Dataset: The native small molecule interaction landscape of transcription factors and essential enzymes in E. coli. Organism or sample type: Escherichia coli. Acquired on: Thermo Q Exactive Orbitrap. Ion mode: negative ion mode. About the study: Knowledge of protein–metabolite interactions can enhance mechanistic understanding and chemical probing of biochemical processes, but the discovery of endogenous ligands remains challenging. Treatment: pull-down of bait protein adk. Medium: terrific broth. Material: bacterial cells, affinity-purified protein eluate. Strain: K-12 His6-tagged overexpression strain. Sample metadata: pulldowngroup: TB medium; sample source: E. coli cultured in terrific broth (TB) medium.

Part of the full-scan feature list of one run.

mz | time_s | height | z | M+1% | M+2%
134.893 | 19 | 8.3e5 | - | - | -
400.867 | 51 | 1.9e7 | - | - | -
162.959 | 51 | 1.7e7 | - | - | -
228.931 | 51 | 1.6e7 | - | - | -
334.896 | 51 | 1.6e7 | - | - | -
268.924 | 51 | 9.3e6 | - | - | -
440.860 | 51 | 6.5e6 | - | - | -
612.796 | 51 | 6.4e6 | - | - | -
294.903 | 51 | 5.8e6 | - | - | -
188.938 | 51 | 4.0e6 | - | - | -
122.966 | 51 | 3.4e6 | - | - | -
190.954 | 51 | 3.4e6 | - | - | -
296.919 | 51 | 2.4e6 | - | - | -
256.926 | 51 | 2.0e6 | - | - | -
184.967 | 51 | 1.7e6 | - | - | -
202.952 | 51 | 1.6e6 | - | - | -
206.949 | 51 | 1.6e6 | - | - | -
166.956 | 51 | 1.3e6 | - | - | -
140.977 | 51 | 1.3e6 | - | - | -
230.947 | 51 | 1.1e6 | - | - | -
144.974 | 51 | 9.3e5 | - | - | -
204.970 | 51 | 5.2e5 | - | - | -
168.972 | 51 | 3.7e5 | - | - | -
150.961 | 51 | 2.9e5 | - | - | -
164.955 | 51 | 2.5e5 | - | - | -
180.925 | 53 | 1.6e6 | - | - | -
134.893 | 56 | 3.7e7 | - | - | -
136.890 | 56 | 1.3e7 | - | - | -
142.050 | 56 | 1.0e7 | 1 | 7 | -
132.899 | 56 | 1.9e6 | - | - | -
115.002 | 56 | 1.5e6 | - | - | -
132.867 | 56 | 1.3e6 | - | - | -
212.886 | 56 | 1.3e6 | - | - | -
186.076 | 56 | 1.3e6 | - | - | -
214.883 | 56 | 1.1e6 | - | - | -
154.927 | 56 | 9.2e5 | - | - | -
156.029 | 56 | 7.1e5 | - | - | -
177.022 | 56 | 5.3e5 | - | - | -
133.013 | 56 | 4.4e5 | - | - | -
147.029 | 56 | 4.0e5 | - | - | -
168.065 | 56 | 3.9e5 | - | - | -
153.867 | 56 | 3.8e5 | - | - | -
272.842 | 56 | 3.5e5 | - | - | -
138.889 | 56 | 3.4e5 | - | - | -
156.924 | 56 | 3.3e5 | - | - | -
129.018 | 56 | 3.2e5 | - | - | -
159.029 | 56 | 3.1e5 | - | - | -
216.880 | 56 | 3.1e5 | - | - | -
179.055 | 56 | 2.3e5 | - | - | -
148.951 | 57 | 9.3e6 | - | - | -
268.801 | 57 | 6.8e6 | - | - | -
270.798 | 57 | 4.6e6 | - | - | -
266.804 | 57 | 4.2e6 | - | - | -
135.894 | 57 | 4.2e6 | 1 | 6 | 33
152.882 | 57 | 3.3e6 | - | - | -
150.885 | 57 | 3.2e6 | - | - | -
197.807 | 57 | 2.6e6 | - | - | -
195.810 | 57 | 2.0e6 | - | - | -
326.759 | 57 | 1.8e6 | - | - | -
210.842 | 57 | 1.8e6 | - | - | -
328.756 | 57 | 1.6e6 | - | - | -
386.715 | 57 | 1.6e6 | - | - | -
384.718 | 57 | 1.5e6 | - | - | -
272.795 | 57 | 1.5e6 | - | - | -
200.092 | 57 | 1.5e6 | - | - | -
208.844 | 57 | 1.4e6 | - | - | -
444.673 | 57 | 1.4e6 | - | - | -
502.632 | 57 | 1.3e6 | - | - | -
199.804 | 57 | 1.3e6 | - | - | -
132.919 | 57 | 1.3e6 | - | - | -
442.676 | 57 | 1.1e6 | - | - | -
145.049 | 57 | 1.1e6 | - | - | -
154.880 | 57 | 1.1e6 | - | - | -
500.635 | 57 | 9.7e5 | - | - | -
324.762 | 57 | 9.5e5 | - | - | -
212.839 | 57 | 8.6e5 | - | - | -
117.018 | 57 | 6.5e5 | - | - | -
330.753 | 57 | 6.3e5 | - | - | -
192.875 | 57 | 6.2e5 | - | - | -
190.878 | 57 | 6.2e5 | - | - | -
131.034 | 57 | 5.4e5 | - | - | -
119.034 | 57 | 4.7e5 | - | - | -
163.060 | 57 | 3.9e5 | - | - | -
330.801 | 57 | 3.8e5 | - | - | -
328.804 | 57 | 3.3e5 | - | - | -
234.868 | 57 | 3.1e5 | - | - | -
388.759 | 57 | 3.0e5 | - | - | -
410.741 | 57 | 3.0e5 | - | - | -
155.864 | 57 | 2.8e5 | - | - | -
207.087 | 57 | 2.6e5 | - | - | -
294.824 | 57 | 2.4e5 | - | - | -
176.909 | 57 | 2.3e5 | - | - | -
193.071 | 57 | 2.3e5 | - | - | -
332.798 | 57 | 2.3e5 | - | - | -
173.044 | 57 | 2.2e5 | - | - | -
236.865 | 57 | 2.2e5 | - | - | -
468.700 | 57 | 2.2e5 | - | - | -
390.756 | 57 | 2.2e5 | - | - | -
386.762 | 57 | 2.1e5 | - | - | -
214.836 | 57 | 2.1e5 | - | - | -
